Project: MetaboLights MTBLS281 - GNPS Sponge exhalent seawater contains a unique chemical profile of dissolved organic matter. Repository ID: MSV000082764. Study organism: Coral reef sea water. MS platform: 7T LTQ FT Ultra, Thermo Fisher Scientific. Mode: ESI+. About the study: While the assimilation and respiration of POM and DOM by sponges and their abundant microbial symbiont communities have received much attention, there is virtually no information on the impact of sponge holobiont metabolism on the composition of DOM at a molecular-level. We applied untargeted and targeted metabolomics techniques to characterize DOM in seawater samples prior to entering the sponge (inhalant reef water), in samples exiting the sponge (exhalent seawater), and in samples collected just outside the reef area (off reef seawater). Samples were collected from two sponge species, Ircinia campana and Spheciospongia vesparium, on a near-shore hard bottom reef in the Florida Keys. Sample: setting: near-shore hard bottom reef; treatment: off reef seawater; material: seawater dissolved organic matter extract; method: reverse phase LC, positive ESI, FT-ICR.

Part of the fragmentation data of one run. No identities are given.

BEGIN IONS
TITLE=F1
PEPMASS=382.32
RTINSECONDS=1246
174.934 37
206.172 3
242.061 7
254.215 5
302.106 7
303.220 5
304.138 7
305.917 4
318.694 10
319.339 10
320.266 6
322.133 8
329.390 4
334.194 4
336.152 14
337.134 16
338.214 16
346.042 9
354.250 13
361.191 6
364.074 100
364.998 39
END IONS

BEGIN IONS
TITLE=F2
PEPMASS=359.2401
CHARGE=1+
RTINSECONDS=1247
185.218 15
216.170 5
233.012 6
275.998 6
296.032 8
297.216 11
298.268 5
300.275 13
313.294 8
314.208 21
315.164 11
316.247 8
318.228 10
319.011 8
324.204 12
330.332 6
341.203 15
342.141 100
343.135 48
350.844 8
352.398 5
END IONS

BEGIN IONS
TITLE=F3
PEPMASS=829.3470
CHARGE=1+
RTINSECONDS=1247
281.035 9
367.146 21
381.299 13
385.174 28
453.250 33
467.083 31
471.168 25
485.256 11
539.156 24
553.184 70
557.145 30
571.343 47
639.201 100
643.346 17
657.216 29
702.171 12
725.182 74
743.210 76
767.295 17
785.400 11
811.069 28
829.348 24
END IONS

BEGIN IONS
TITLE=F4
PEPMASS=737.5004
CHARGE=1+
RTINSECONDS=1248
389.337 13
447.169 25
487.186 13
507.371 16
573.544 13
592.261 13
603.665 11
606.170 11
609.332 67
610.238 14
656.677 12
661.593 22
674.351 12
675.071 24
677.608 19
679.587 61
693.023 18
700.420 13
701.529 44
718.486 27
719.061 100
719.900 34
END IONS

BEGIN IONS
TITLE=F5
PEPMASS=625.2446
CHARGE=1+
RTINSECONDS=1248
194.961 3
280.993 20
367.112 67
367.988 5
434.969 3
453.149 68
454.206 6
479.155 3
497.354 9
505.116 5
506.285 5
507.197 7
539.188 100
551.250 3
561.199 4
575.043 3
581.181 4
583.311 4
589.237 15
606.325 8
607.226 34
608.118 3
END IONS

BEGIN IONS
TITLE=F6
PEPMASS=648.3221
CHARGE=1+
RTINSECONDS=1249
240.074 18
240.892 95
258.905 70
412.873 39
430.998 48
516.980 77
550.805 25
560.524 18
561.243 23
568.334 24
569.412 17
584.348 19
584.889 23
585.431 30
602.892 82
604.216 17
608.288 20
612.135 33
613.008 42
629.307 28
630.153 100
631.071 76
END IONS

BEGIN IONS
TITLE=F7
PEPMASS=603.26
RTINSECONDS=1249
326.692 23
349.356 10
372.869 15
430.946 18
475.148 32
476.383 20
487.129 13
498.844 12
515.059 15
529.320 9
531.274 8
545.292 10
556.815 9
558.154 12
559.333 12
565.122 11
566.937 15
567.708 14
568.339 14
584.331 34
585.106 100
585.941 27
END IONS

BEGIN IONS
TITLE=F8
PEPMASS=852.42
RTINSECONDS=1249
247.126 22
254.739 24
345.070 49
359.102 61
444.811 37
462.937 28
517.257 24
537.854 24
540.461 32
549.027 25
620.308 28
642.047 38
670.010 22
688.629 32
702.470 31
732.278 23
752.071 49
759.092 37
790.327 26
806.617 42
815.887 28
834.103 100
END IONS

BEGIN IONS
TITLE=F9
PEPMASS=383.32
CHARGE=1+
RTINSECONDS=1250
170.197 7
175.915 6
209.131 3
214.191 3
223.212 3
243.158 5
255.075 3
277.164 5
293.108 6
295.156 3
320.188 7
323.131 5
325.089 5
336.992 6
339.113 3
341.125 6
342.091 3
347.283 18
351.106 4
355.244 13
365.068 100
366.211 4
END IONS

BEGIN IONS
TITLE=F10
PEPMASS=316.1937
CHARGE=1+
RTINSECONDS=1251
185.997 9
215.011 11
232.057 100
270.084 25
298.036 31
299.207 1
END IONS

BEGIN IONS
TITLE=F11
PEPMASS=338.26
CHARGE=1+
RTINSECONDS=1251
175.166 5
181.020 5
210.257 5
211.192 5
215.066 5
237.179 10
249.978 13
251.019 6
253.943 17
262.219 8
264.270 8
275.069 6
278.227 6
282.279 6
290.805 4
292.210 21
293.242 8
294.068 9
296.084 19
302.210 7
320.155 100
321.226 28
END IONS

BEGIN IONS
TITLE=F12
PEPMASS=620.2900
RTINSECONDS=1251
240.194 9
241.002 7
259.067 8
368.133 4
407.342 6
430.875 13
492.243 25
493.148 23
509.192 4
516.960 37
533.086 5
545.449 6
560.485 8
575.228 16
576.037 7
577.269 5
579.143 6
583.381 6
584.198 6
584.901 32
602.225 66
603.069 100
END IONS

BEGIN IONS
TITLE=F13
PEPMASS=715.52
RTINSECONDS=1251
331.064 16
459.173 20
476.560 7
515.379 8
529.790 7
569.234 11
587.301 29
588.135 25
589.052 7
605.148 10
632.803 7
643.199 8
652.266 6
657.370 11
670.134 8
671.331 11
672.095 19
679.391 14
680.096 9
693.376 10
697.175 100
698.388 11
END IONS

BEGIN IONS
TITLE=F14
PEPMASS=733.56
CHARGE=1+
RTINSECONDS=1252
318.867 11
359.155 9
470.473 16
488.175 11
523.342 11
531.084 9
561.404 9
592.086 11
605.247 48
616.877 14
636.925 10
647.057 11
653.031 16
657.534 9
668.930 15
670.727 22
687.184 19
695.437 10
697.105 28
715.034 63
716.072 100
724.026 17
END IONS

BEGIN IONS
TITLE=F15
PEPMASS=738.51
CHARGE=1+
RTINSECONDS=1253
380.350 1
390.454 2
430.178 1
446.015 2
448.156 1
487.293 1
515.512 2
528.850 2
541.193 1
574.553 3
610.993 3
622.671 2
679.583 3
680.489 5
684.907 1
694.071 4
702.430 3
703.282 2
720.113 10
720.788 2
736.999 2
738.519 100
END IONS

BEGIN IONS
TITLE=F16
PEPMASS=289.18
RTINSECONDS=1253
87.931 4
106.026 11
147.165 3
173.129 3
187.136 3
189.061 5
191.106 30
195.011 5
205.142 4
219.102 5
227.070 19
229.140 11
233.044 6
243.099 19
244.030 4
245.146 4
247.171 8
253.206 6
261.081 25
270.177 3
271.134 100
272.148 4
END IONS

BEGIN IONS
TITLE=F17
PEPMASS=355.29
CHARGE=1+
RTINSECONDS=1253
102.960 35
103.926 9
175.118 52
175.998 12
223.119 4
240.868 5
257.136 5
270.061 4
281.275 4
291.333 4
295.251 11
297.039 8
299.178 4
309.204 20
310.217 5
311.378 6
313.199 12
314.094 6
319.177 20
326.992 7
337.017 100
337.979 27
END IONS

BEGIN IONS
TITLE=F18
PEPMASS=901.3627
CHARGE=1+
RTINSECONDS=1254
281.178 16
299.214 4
367.135 26
385.292 14
453.226 39
471.279 31
539.239 85
557.238 51
625.324 84
643.210 56
645.281 4
686.658 5
711.284 100
729.248 83
785.649 2
797.282 76
815.349 76
857.215 6
862.844 2
864.683 2
882.603 5
883.244 2
END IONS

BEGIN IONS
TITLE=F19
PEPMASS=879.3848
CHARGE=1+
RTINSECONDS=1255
326.791 28
412.943 34
419.156 25
430.786 60
487.296 29
517.048 30
534.882 53
602.563 68
603.258 51
623.133 30
636.028 32
688.649 75
709.634 22
751.029 65
774.912 37
793.004 41
816.278 27
834.383 22
843.323 21
852.410 23
860.345 31
861.161 100
END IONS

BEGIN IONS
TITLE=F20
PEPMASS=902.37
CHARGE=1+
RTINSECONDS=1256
281.072 16
367.199 37
385.229 13
453.180 58
454.233 17
471.159 47
539.222 92
540.317 23
557.202 76
558.243 13
625.226 97
626.225 29
643.179 78
644.272 18
711.232 100
712.225 33
729.141 62
730.243 23
797.336 97
798.250 36
815.283 78
816.306 24
END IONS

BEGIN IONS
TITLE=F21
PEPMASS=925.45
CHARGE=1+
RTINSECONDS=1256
277.045 11
326.773 57
345.112 87
362.955 26
412.693 49
431.017 79
448.550 22
449.068 30
498.824 27
516.997 100
534.882 28
584.655 24
602.933 73
620.932 25
689.145 23
707.151 28
719.658 9
774.910 16
792.849 21
820.478 9
878.872 30
906.912 25
END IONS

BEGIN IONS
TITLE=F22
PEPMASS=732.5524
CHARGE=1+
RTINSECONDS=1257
293.083 6
333.242 6
345.267 5
406.238 5
478.297 8
483.207 6
496.289 9
500.396 6
576.740 7
604.271 6
615.409 7
673.945 7
687.283 8
688.281 7
689.274 8
692.080 5
694.228 5
696.147 28
696.852 19
713.714 7
714.369 18
715.193 100
END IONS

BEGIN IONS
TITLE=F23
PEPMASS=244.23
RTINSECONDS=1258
198.168 2
202.147 3
202.952 1
212.173 2
216.268 3
226.080 23
227.169 100
END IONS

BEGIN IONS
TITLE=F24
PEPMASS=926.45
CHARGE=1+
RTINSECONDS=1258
345.059 67
345.940 17
362.894 62
413.678 29
430.784 46
431.531 18
432.207 54
448.936 52
499.652 19
517.072 91
517.905 100
534.760 20
585.544 21
602.793 31
603.891 46
621.709 22
689.819 21
708.078 49
734.971 19
794.201 16
879.973 23
908.137 39
END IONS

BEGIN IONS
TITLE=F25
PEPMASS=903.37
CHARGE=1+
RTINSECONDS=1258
367.116 30
453.224 32
454.194 24
471.285 24
472.205 23
539.282 45
540.205 64
557.231 32
558.344 39
625.223 32
626.220 80
627.288 19
643.263 35
644.252 56
711.236 22
712.284 90
713.213 24
730.220 65
798.320 100
799.220 31
816.173 73
817.309 21
END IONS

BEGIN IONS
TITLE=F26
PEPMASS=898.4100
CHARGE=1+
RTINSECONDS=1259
345.881 28
413.931 21
431.083 33
449.923 52
516.676 38
517.439 59
518.233 24
519.012 44
534.883 58
535.961 23
672.664 23
690.130 48
690.919 30
708.867 21
775.888 21
794.416 33
795.105 27
853.429 20
862.495 55
863.177 23
879.961 100
880.843 56
END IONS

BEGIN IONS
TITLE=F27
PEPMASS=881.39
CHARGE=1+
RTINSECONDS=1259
296.235 12
342.075 19
459.444 6
479.473 14
513.172 14
535.791 12
577.318 25
603.355 20
673.143 18
735.370 14
777.539 12
781.203 13
799.012 14
802.903 16
809.196 17
817.159 11
818.662 12
834.707 10
845.391 30
849.026 7
862.461 47
863.301 100
END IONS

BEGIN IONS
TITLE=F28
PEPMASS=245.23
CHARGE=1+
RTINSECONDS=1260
120.967 1
143.100 1
147.069 2
162.936 2
168.020 1
175.054 2
183.176 1
184.985 8
186.216 2
186.949 1
189.186 4
199.062 5
200.170 2
201.100 1
202.115 2
203.131 8
204.064 2
208.997 4
217.048 7
227.062 36
228.187 100
230.092 2
END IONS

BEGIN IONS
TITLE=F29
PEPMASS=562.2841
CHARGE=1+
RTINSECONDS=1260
417.062 8
420.375 10
434.263 14
435.305 11
447.351 7
481.347 10
485.056 8
499.056 19
500.162 7
501.292 9
503.336 10
517.128 20
519.391 7
525.255 23
525.825 14
526.419 21
527.061 13
530.197 8
543.325 53
544.026 100
544.875 25
545.487 21
END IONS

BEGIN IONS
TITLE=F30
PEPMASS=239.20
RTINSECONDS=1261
109.063 2
123.037 2
127.015 6
132.925 5
136.971 3
153.095 3
159.178 4
163.121 4
164.890 2
169.217 2
175.018 2
179.016 4
181.092 2
183.119 4
193.020 11
194.208 2
197.010 20
203.165 9
207.143 2
210.982 8
220.983 100
222.073 3
END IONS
